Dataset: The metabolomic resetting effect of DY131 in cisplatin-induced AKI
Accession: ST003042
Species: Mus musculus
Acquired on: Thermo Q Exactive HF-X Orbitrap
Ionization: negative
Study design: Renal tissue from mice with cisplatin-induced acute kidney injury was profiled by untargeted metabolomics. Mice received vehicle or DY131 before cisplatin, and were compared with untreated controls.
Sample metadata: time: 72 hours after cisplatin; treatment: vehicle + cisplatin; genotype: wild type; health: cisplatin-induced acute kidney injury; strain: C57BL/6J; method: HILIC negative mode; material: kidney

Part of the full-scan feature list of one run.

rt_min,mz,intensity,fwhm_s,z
0.06,227.014,3.8e4,21,-
0.09,191.055,1.6e4,12,-
0.12,223.019,1.7e4,9,-
0.12,332.884,1.6e4,10,-
0.16,87.007,1.3e5,12,-
0.19,230.015,1.8e4,10,-
0.23,194.939,1.5e4,12,-
0.25,250.144,3.3e4,18,-
0.25,198.990,1.4e4,11,-
0.27,211.082,1.8e4,12,-
0.28,197.993,1.5e4,8,-
0.30,203.988,2.6e4,20,-
0.32,100.003,2.8e4,9,-
0.33,351.220,2.0e4,11,-
0.35,87.044,1.1e5,8,-
0.35,149.985,2.8e4,10,-
0.36,164.020,2.7e4,14,-
0.36,169.061,2.2e4,10,-
0.58,85.003,1.6e5,5,-
0.59,73.028,1.4e5,5,-
0.69,101.060,2.8e5,6,-
0.69,158.060,2.2e5,10,-
0.72,465.304,7.6e4,7,-
0.74,399.274,2.7e5,4,-
0.74,377.236,2.5e5,6,-
0.74,148.972,2.1e5,10,-
0.74,73.028,1.9e5,52,-
0.74,138.969,1.3e5,18,-
0.74,482.120,1.2e5,7,-
0.75,375.221,2.8e5,5,-
0.75,166.993,1.5e5,54,-
0.77,451.089,1.9e5,8,-
0.77,139.937,1.8e5,14,-
0.77,125.928,1.7e5,91,-
0.77,85.003,1.7e5,12,-
0.77,215.001,1.4e5,10,-
0.78,496.246,9.5e4,7,-
0.80,141.973,2.0e5,5,-
0.80,235.936,1.9e5,6,-
0.80,109.941,8.9e4,14,-
0.83,164.985,1.8e5,5,-
0.83,116.034,1.3e5,30,-
0.83,191.055,1.2e5,5,-
0.83,249.007,9.0e4,4,-
0.83,258.007,8.4e4,5,-
0.83,355.966,7.0e4,7,-
0.84,83.024,2.1e5,48,-
0.84,870.615,3.6e4,8,-
0.86,225.007,1.2e5,4,-
0.86,156.990,1.0e5,18,-
0.86,121.971,9.1e4,9,-
0.86,135.044,8.2e4,20,-
0.86,179.996,5.0e4,7,-
0.87,146.023,1.9e5,17,-
0.87,185.027,1.3e5,7,-
0.87,94.029,3.8e4,6,-
0.89,154.013,1.9e5,6,-
0.89,349.962,1.7e5,11,-
0.89,172.024,1.6e5,12,-
0.89,350.965,7.2e4,10,-
0.89,149.023,6.3e4,5,-
0.91,351.963,2.2e5,17,-
0.91,169.123,1.5e5,6,-
0.91,204.050,7.8e4,7,-
0.91,84.008,5.6e4,12,-
0.91,198.040,5.5e4,8,-
0.92,144.029,2.5e5,7,-
0.92,175.024,2.3e5,19,-
0.92,736.520,1.5e5,5,-
0.92,347.962,1.1e5,9,-
0.92,423.239,6.2e4,4,-
0.92,153.018,4.5e4,5,-
0.92,93.008,4.1e4,5,-
0.92,218.030,3.6e4,4,-
0.92,233.154,3.3e4,6,-
0.94,259.012,2.1e5,5,-
0.94,136.942,1.8e5,19,-
0.94,127.075,1.3e5,4,-
0.94,213.149,1.2e5,14,-
0.94,91.054,6.6e4,4,-
0.94,802.596,3.7e4,9,-
0.95,96.959,1.7e5,8,-
0.95,251.023,1.3e5,5,-
0.95,158.008,8.7e4,15,-
0.97,100.003,9.4e4,23,-
0.97,308.117,7.3e4,12,-
0.97,384.258,6.6e4,7,-
0.97,209.001,4.7e4,7,-
0.98,282.988,1.8e5,5,-
0.98,482.120,1.5e5,6,-
0.98,234.080,1.2e5,5,-
0.98,323.027,8.8e4,7,-
0.98,373.295,8.1e4,11,-
1.00,293.175,2.7e5,5,-
1.00,783.517,2.7e5,10,1
1.00,194.045,1.2e5,7,-
1.00,154.036,1.2e5,4,-
1.00,215.164,1.0e5,13,-
1.00,912.577,5.9e4,6,-
1.00,214.035,5.5e4,8,-
1.00,216.014,5.5e4,9,-
1.00,76.969,4.2e4,19,-
1.01,627.499,2.4e5,3,-
1.01,742.539,1.3e5,10,-
1.01,190.053,1.0e5,5,-
1.01,298.247,9.2e4,4,-
1.01,796.520,6.6e4,4,-
1.03,377.246,2.7e5,4,-
1.03,309.170,2.2e5,5,-
1.03,217.002,9.4e4,23,-
1.04,267.196,2.3e5,4,-
1.04,792.579,1.8e5,13,-
1.04,874.595,1.2e5,15,1
1.04,721.502,1.2e5,6,-
1.04,736.491,9.7e4,7,-
1.04,127.002,9.6e4,8,-
1.04,725.529,6.6e4,10,-
1.04,714.507,6.2e4,13,-
1.04,320.081,5.6e4,15,-
1.04,227.989,4.7e4,12,-
1.04,231.941,3.0e4,5,-
1.05,876.610,2.6e5,13,1
1.05,243.196,1.7e5,15,-
1.05,719.487,6.5e4,5,-
1.05,312.171,5.1e4,17,-
1.07,892.608,2.2e5,19,1
1.07,239.165,2.2e5,10,-
1.07,890.590,1.6e5,14,1
1.07,161.045,1.2e5,30,-
1.07,342.247,1.1e5,9,-
1.07,193.071,1.0e5,5,-
1.07,229.944,6.1e4,5,-
1.07,218.048,4.1e4,6,-
1.08,200.002,1.0e5,5,-
1.08,190.035,1.0e5,10,-
1.08,825.583,7.4e4,17,-
1.10,888.576,1.0e5,17,-
1.10,848.581,8.9e4,13,-
1.12,123.978,1.4e5,22,-
1.12,92.024,7.2e4,15,-
1.13,126.030,8.1e4,12,-
1.13,156.000,7.4e4,16,-
1.13,827.597,5.9e4,6,-
1.13,109.941,5.6e4,15,-
1.13,158.060,4.0e4,14,-
1.13,437.074,3.8e4,9,-
1.15,97.039,1.7e5,15,-
1.15,220.917,1.3e5,16,-
1.15,889.581,6.7e4,12,-
1.15,776.558,6.6e4,15,-
1.15,154.036,5.9e4,13,-
1.16,824.583,1.3e5,18,-
1.16,222.914,1.1e5,17,-
1.16,185.117,7.6e4,19,-
1.16,323.259,4.2e4,9,-
1.16,194.996,3.5e4,4,-
1.18,101.023,2.8e5,9,-
1.18,151.060,1.3e5,21,-
1.18,113.990,1.2e5,18,-
1.18,163.006,9.2e4,6,-
1.18,248.079,7.1e4,14,-
1.18,169.086,6.8e4,9,-
1.18,347.025,4.4e4,12,-
1.18,224.911,3.6e4,12,-
1.22,826.595,1.4e5,77,-
1.22,182.012,7.7e4,6,-
1.22,218.012,5.8e4,9,-
1.24,124.006,2.1e5,9,-
1.24,71.013,1.9e5,13,-
1.24,174.016,9.7e4,5,-
1.24,451.090,6.2e4,10,-
1.24,191.019,5.8e4,19,-
1.24,93.008,5.6e4,8,-
1.24,196.975,3.5e4,5,-
1.25,135.029,9.1e4,8,-
1.25,165.055,3.1e4,5,-
1.27,309.058,9.4e4,12,-
1.27,130.930,3.2e4,5,-
1.27,200.985,3.2e4,12,-
1.28,273.024,1.6e5,5,-
1.28,331.060,1.0e5,8,-
1.28,253.028,3.6e4,7,-
1.30,237.062,1.5e5,14,-
1.30,130.022,1.1e5,29,-
1.30,105.018,6.7e4,30,-
1.31,215.164,1.4e5,14,-
1.31,160.039,1.1e5,5,-
1.31,199.097,9.6e4,23,-
1.31,144.029,7.6e4,5,-
1.31,300.039,6.4e4,5,-
1.31,90.026,5.5e4,14,-
1.33,213.149,1.5e5,11,-
1.33,372.986,1.3e5,9,-
1.34,264.091,9.2e4,12,-
1.34,179.996,8.1e4,34,-
1.36,196.010,2.3e5,9,-
1.37,916.580,2.7e5,6,1
1.37,892.584,2.3e5,4,1
1.37,902.602,2.0e5,6,1
1.37,190.053,1.8e5,17,-
